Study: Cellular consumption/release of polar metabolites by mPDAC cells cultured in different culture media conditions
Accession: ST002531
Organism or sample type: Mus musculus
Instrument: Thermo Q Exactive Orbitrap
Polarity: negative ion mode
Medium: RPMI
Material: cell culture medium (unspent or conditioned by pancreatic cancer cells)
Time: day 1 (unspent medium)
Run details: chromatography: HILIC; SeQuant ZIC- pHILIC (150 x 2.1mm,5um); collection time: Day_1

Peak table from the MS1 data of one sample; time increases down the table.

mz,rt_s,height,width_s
130.932,207,3.9e4,11
145.985,207,2.6e4,41
260.131,207,2.2e4,12
90.010,207,2.2e4,23
165.042,207,2.1e4,23
129.093,207,1.8e4,33
240.145,207,1.8e4,24
137.987,207,1.7e4,27
143.109,208,1.1e5,21
336.330,208,3.7e4,18
155.007,208,1.7e4,22
115.077,209,1.2e5,6
127.062,209,1.1e5,7
91.023,209,4.1e4,21
238.110,209,3.0e4,18
149.062,209,1.9e4,5
239.061,209,1.9e4,21
93.010,209,1.9e4,36
138.020,209,1.9e4,47
241.074,209,1.8e4,10
77.015,210,5.6e4,86
171.068,210,5.5e4,6
285.128,210,3.0e4,7
116.935,210,2.8e4,8
187.063,210,2.2e4,11
753.651,210,1.9e4,11
110.026,210,1.8e4,31
109.997,210,1.8e4,19
307.121,211,1.4e5,7
164.048,211,1.3e5,6
158.083,211,1.0e5,7
192.068,211,7.3e4,6
133.088,211,6.5e4,6
101.061,211,6.3e4,6
107.935,211,6.1e4,7
178.967,211,4.2e4,7
172.099,211,3.8e4,5
372.159,211,3.8e4,8
94.978,211,3.1e4,11
165.051,211,3.0e4,6
167.059,211,3.0e4,17
393.044,211,3.0e4,7
157.052,211,2.7e4,13
143.072,211,2.6e4,13
137.967,211,2.6e4,5
609.197,211,2.5e4,6
75.018,211,2.5e4,25
407.283,211,2.4e4,6
187.074,211,2.3e4,6
157.088,211,2.3e4,10
261.136,211,2.1e4,6
129.077,211,1.9e4,5
101.036,211,1.9e4,7
107.054,211,1.8e4,5
192.992,211,1.7e4,5
545.028,213,1.3e5,8
162.904,213,8.0e4,7
215.116,213,3.5e4,6
180.071,213,3.5e4,8
638.098,213,3.0e4,16
126.058,213,2.6e4,5
123.057,213,2.6e4,10
207.118,213,2.5e4,6
209.047,213,2.4e4,8
440.876,213,1.9e4,40
131.072,213,1.8e4,7
149.002,213,1.8e4,14
194.078,214,3.7e4,8
85.005,214,2.7e4,23
192.983,214,1.9e4,29
164.901,215,4.7e4,8
159.527,215,3.5e4,10
142.959,215,1.8e4,7
523.382,215,1.8e4,34
188.037,216,9.0e4,8
368.023,216,2.4e4,5
127.898,217,7.9e4,23
198.866,217,3.5e4,11
92.035,217,3.4e4,36
150.067,217,2.7e4,8
207.832,217,2.6e4,8
293.109,217,2.6e4,13
193.053,217,2.5e4,12
122.073,217,2.2e4,17
130.932,219,7.1e4,17
203.836,219,6.9e4,10
195.062,219,6.9e4,11
205.834,219,6.7e4,12
212.836,219,6.2e4,13
116.935,219,6.0e4,11
187.907,219,4.1e4,16
132.869,219,4.0e4,16
216.832,219,3.5e4,11
132.930,219,3.5e4,13
134.866,219,2.5e4,20
182.962,219,2.1e4,11
116.901,219,1.7e4,10
196.868,220,1.5e5,13
114.937,220,1.0e5,18
214.834,220,8.1e4,12
167.853,220,3.7e4,19
424.045,220,2.7e4,8
207.109,220,2.1e4,12
350.360,220,1.8e4,59
100.005,220,1.8e4,12
194.870,221,1.6e5,12
107.935,221,1.5e5,16
125.901,221,1.0e5,19
144.917,221,4.1e4,19
159.529,221,3.5e4,11
353.074,221,2.7e4,12
729.094,221,2.5e4,11
865.184,221,2.1e4,13
668.087,221,1.9e4,13
114.903,222,2.6e4,21
553.844,222,2.1e4,7
415.052,222,1.8e4,11
76.971,223,1.2e5,37
176.022,223,1.1e5,16
375.034,223,9.7e4,13
169.851,223,6.2e4,22
604.996,223,5.7e4,15
195.915,223,1.9e4,12
591.185,223,1.8e4,17
178.817,223,1.8e4,16
242.015,225,6.8e4,12
730.098,225,1.9e4,8
131.036,226,3.0e4,30
415.027,226,2.6e4,15
206.050,227,5.5e4,10
159.530,227,3.4e4,11
352.044,227,2.4e4,15
613.734,227,2.3e4,17
423.937,227,2.0e4,12
141.925,228,3.6e4,15
229.041,228,3.6e4,13
94.990,228,1.8e4,29
125.901,229,6.1e4,16
90.019,229,1.9e4,29
127.949,229,1.8e4,25
101.025,231,3.9e4,18
376.937,231,2.8e4,10
424.009,231,2.8e4,10
104.004,231,2.3e4,18
298.959,232,1.2e5,11
553.804,232,2.3e4,9
137.988,232,2.1e4,30
99.926,232,1.8e4,36
189.070,233,3.0e4,13
126.988,233,2.5e4,10
205.093,233,2.2e4,16
668.090,233,2.1e4,6
340.998,233,1.8e4,47
163.989,234,1.8e4,41
480.868,236,1.7e4,50
125.900,237,3.4e4,6
379.146,237,3.4e4,15
117.057,237,2.1e4,19
169.001,237,1.8e4,12
357.034,238,5.2e4,14
159.534,238,3.2e4,16
138.068,238,2.0e4,7
340.990,238,1.7e4,14
139.077,239,4.1e4,15
159.067,239,3.4e4,31
400.871,239,1.7e4,34
147.031,240,5.7e4,13
141.925,242,3.8e4,13
87.046,242,3.2e4,29
138.068,242,3.0e4,8
104.004,242,1.9e4,12
350.020,245,7.4e4,13
184.063,245,4.1e4,22
150.057,245,3.9e4,12
320.898,245,3.6e4,113
349.024,245,2.2e4,13
192.090,246,3.5e4,16
427.998,246,2.6e4,13
292.202,246,2.1e4,52
248.082,246,1.9e4,98
523.986,246,1.9e4,11
85.030,248,5.3e4,151
368.031,248,3.5e4,12
94.978,248,3.4e4,25
162.961,248,3.1e4,42
255.090,248,3.1e4,19
193.102,248,2.6e4,22
133.043,248,2.0e4,14
159.535,250,3.3e4,18
335.022,250,2.1e4,8
144.068,251,2.4e4,11
104.004,251,2.1e4,8
119.977,252,1.8e4,17
133.993,254,1.0e5,12
227.999,254,2.5e4,10
371.062,254,1.8e4,8
163.091,256,2.8e4,12
194.047,257,6.8e4,13
246.963,257,2.0e4,57
298.916,258,7.3e4,225
